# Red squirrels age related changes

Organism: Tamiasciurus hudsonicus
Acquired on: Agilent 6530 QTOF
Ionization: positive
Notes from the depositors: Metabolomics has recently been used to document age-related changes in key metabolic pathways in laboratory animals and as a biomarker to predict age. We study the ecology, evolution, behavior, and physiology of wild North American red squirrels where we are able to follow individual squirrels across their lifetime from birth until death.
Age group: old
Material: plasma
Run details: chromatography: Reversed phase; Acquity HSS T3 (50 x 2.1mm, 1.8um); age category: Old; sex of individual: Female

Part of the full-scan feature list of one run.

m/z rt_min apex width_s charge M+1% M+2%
172.977 3.17 9.0e3 59 - - -
178.092 3.22 7.4e3 6 - - -
200.072 3.22 1.2e4 6 1 12 6
294.109 3.23 4.1e3 10 - - -
141.959 3.24 1.9e4 59 - - -
158.004 3.24 4.2e3 26 - - -
146.117 3.27 5.2e3 6 - - -
97.969 3.27 3.3e3 57 - - -
166.084 3.32 1.5e4 8 - - -
144.102 3.32 1.0e4 7 - - -
126.975 3.38 3.4e3 57 - - -
461.212 3.39 4.4e3 4 - - -
129.537 3.39 3.8e3 8 - - -
216.067 3.41 9.0e3 6 - - -
194.090 3.41 5.6e3 4 - - -
454.204 3.41 3.8e3 4 1 26 -
146.547 3.48 3.5e3 7 - - -
177.091 3.49 1.2e4 7 - - -
213.112 3.49 9.3e3 7 1 14 -
261.102 3.50 4.8e3 7 - - -
196.102 3.50 3.3e3 7 - - -
157.084 3.53 2.0e4 6 1 11 -
100.112 3.56 7.0e3 5 1 8 -
146.118 3.57 1.9e4 6 1 11 -
61.008 3.59 3.2e3 5 - - -
311.161 3.60 4.9e3 5 - - -
111.044 3.62 1.8e4 7 - - -
113.524 3.64 3.7e3 8 - - -
185.013 3.65 3.8e3 8 1 18 -
243.054 3.66 4.4e3 4 - - -
217.105 3.67 1.6e4 8 - - -
101.060 3.67 1.0e4 8 1 7 -
195.122 3.67 4.5e3 7 - - -
196.097 3.67 8.1e3 8 - - -
399.213 3.67 4.4e3 4 1 27 47
413.178 3.68 1.3e4 5 1 26 6
147.063 3.68 1.2e4 8 - - -
130.065 3.68 7.8e3 8 - - -
431.169 3.68 5.0e3 7 1 36 83
170.055 3.68 4.7e3 8 - - -
